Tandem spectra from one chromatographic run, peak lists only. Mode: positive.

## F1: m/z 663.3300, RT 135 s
strong (>30%): 505.2796
medium (5-30%): 153.1025 265.0848 419.1931 462.2370
weak (<5%): 79.8878 127.9510

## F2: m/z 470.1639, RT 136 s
strong (>30%): 131.0491 163.0750
medium (5-30%): 76.0217 103.0547 111.9091 116.8958 124.8863 162.0224 168.0302 179.0487 237.0603 245.0204 308.0899 327.0528 371.9708 402.6807

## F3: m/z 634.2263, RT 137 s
strong (>30%): 149.0598 177.0546 209.0810
medium (5-30%): 93.0336 121.0646 153.0906 181.0859 198.0525 216.0632
weak (<5%): 106.0413

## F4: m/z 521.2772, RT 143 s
strong (>30%): 265.0857 521.2759
medium (5-30%): 119.0492 120.0572 155.1179 177.0549 239.1869 257.1969 314.1385 503.2616 504.2466
weak (<5%): 157.1333 195.9863 357.3070

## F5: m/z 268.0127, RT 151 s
strong (>30%): 84.9598 268.0124
medium (5-30%): 102.9702 165.0419 166.0336 166.0490 180.0315 189.0364 203.0338 208.9994 212.0393 240.0176 258.0280
weak (<5%): 101.0599 120.9806 138.0549 186.1122 227.0093

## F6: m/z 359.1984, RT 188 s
strong (>30%): 177.0548 314.1381
medium (5-30%): 121.0649 145.0284

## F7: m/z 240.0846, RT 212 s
strong (>30%): 87.0442 172.0969
medium (5-30%): 158.0812 240.0836

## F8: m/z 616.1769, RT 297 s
strong (>30%): 557.1633 616.1774
medium (5-30%): 498.1501
weak (<5%): 85.0136 86.0475 111.9325 214.1352 241.7417 294.0162

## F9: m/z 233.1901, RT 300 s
strong (>30%): 233.1900
medium (5-30%): 87.0441 217.1593
weak (<5%): 88.0475 159.0836 172.0959 173.1000

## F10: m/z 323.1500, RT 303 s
strong (>30%): 323.1476
medium (5-30%): 86.4728 176.4627 251.1252
weak (<5%): 103.1691

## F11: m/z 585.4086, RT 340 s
strong (>30%): 216.1387 280.1537
medium (5-30%): 89.0597 133.0857 234.1491 235.1323 244.1327 262.1430 298.1630 322.1645 336.2161 354.2281 421.2556
weak (<5%): 174.1280 189.1269 190.1579 207.1375 340.1719 372.2318 511.3499

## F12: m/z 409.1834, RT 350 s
strong (>30%): 116.0528 172.1154
medium (5-30%): 89.0420 204.0874

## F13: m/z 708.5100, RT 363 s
strong (>30%): 383.1383 439.2029 495.2658 551.3256 607.3928
medium (5-30%): 90.9108 250.7783 327.0779 512.6844 548.7452 663.4632

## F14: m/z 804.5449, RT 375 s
strong (>30%): 736.5331
medium (5-30%): 86.0967 146.9817 621.4816 745.4747 804.5537
weak (<5%): 95.0853

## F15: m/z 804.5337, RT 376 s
strong (>30%): 736.5342
medium (5-30%): 86.0965 146.9817 621.4854 745.4775

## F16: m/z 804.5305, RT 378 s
strong (>30%): 146.9816 736.5352
medium (5-30%): 86.0967 621.4861 745.4793
weak (<5%): 81.0700 93.0128 745.1158 797.1312

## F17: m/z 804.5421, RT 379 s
strong (>30%): 146.9818 621.4847 736.5323
medium (5-30%): 86.0963 190.1203 303.2377 581.2809 745.4757 804.5473
weak (<5%): 95.9743 473.6824

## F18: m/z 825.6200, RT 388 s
strong (>30%): 334.1648 352.1754
medium (5-30%): 109.9149 112.8669 116.8650 124.8586 129.9553 242.1541 243.1387 260.1632 261.1471 270.1485 288.1595 306.1693 316.1552 398.6975

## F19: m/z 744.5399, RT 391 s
strong (>30%): 744.5385
medium (5-30%): 216.1345 222.8070 244.1327 253.1082 292.2716 305.1717 348.1444 572.3920 621.1775 684.5162

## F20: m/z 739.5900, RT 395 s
strong (>30%): 308.1488
medium (5-30%): 216.1389 234.1483 244.1323 262.1442 280.1526 290.1380 326.1589
weak (<5%): 217.1209 218.1550 250.0674 266.1375 272.1262 699.1329

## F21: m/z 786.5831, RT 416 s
strong (>30%): 184.0734
medium (5-30%): 86.0965 313.2730 337.2736
weak (<5%): 184.9258 575.5055

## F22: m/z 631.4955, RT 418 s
strong (>30%): 418.2511 474.3130 530.3759 586.4381
medium (5-30%): 306.1235 362.1880 476.3183

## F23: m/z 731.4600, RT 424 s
strong (>30%): 134.9819 335.2196 619.4694 731.4589
medium (5-30%): 81.0701 94.8596 104.9928 125.1439 156.9637 301.2091 325.2080 451.2186 453.2355 597.4900 602.5229

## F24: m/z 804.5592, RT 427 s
strong (>30%): 86.0966 146.9818 621.4822 804.5658
medium (5-30%): 210.2044 448.4179 524.3231 745.4748
weak (<5%): 138.9026 148.0622

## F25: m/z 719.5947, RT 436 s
strong (>30%): 337.2358 719.5941
medium (5-30%): 92.0545 142.9472 150.0563 158.9644 226.9518 599.5074 614.6124 621.4810 648.8170

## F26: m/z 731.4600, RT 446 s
strong (>30%): 134.9817 731.4574
medium (5-30%): 95.0856 156.9637 325.2095 335.2198 475.2209 597.4879 602.5198 619.4701
weak (<5%): 262.9147

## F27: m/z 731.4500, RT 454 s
strong (>30%): 602.5232 731.4576
medium (5-30%): 94.0155 134.9818 156.9631 178.2170 301.2111 337.2347 429.7358 475.2177 619.4709 721.4094
weak (<5%): 81.0700 81.1027 274.8680 453.2453

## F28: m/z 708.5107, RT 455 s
strong (>30%): 439.2033 495.2657 551.3283 607.3913 663.4540
medium (5-30%): 327.0777 383.1407
weak (<5%): 496.2682 497.2723 553.3361 609.3983

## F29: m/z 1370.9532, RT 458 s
strong (>30%): 439.2035 495.2659 551.3286 607.3917 663.4545
medium (5-30%): 327.0782 383.1408 496.2716
weak (<5%): 608.3942 664.4530 708.5097

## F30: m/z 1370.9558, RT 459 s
strong (>30%): 439.2034 495.2657 551.3276 607.3911 663.4539
medium (5-30%): 383.1410
weak (<5%): 327.0767 496.2676 608.3945 664.4526 708.5085

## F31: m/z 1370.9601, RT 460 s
strong (>30%): 439.2031 495.2654 551.3277 607.3914 663.4547
medium (5-30%): 383.1411 708.5093
weak (<5%): 327.0759

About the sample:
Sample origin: Zea mays, Bacillus subtilis
Instrument: Q-Exactive
Preparation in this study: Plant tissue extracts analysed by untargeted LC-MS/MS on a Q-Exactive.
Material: root
Time: time point T1
Project: Corn Time Laps II
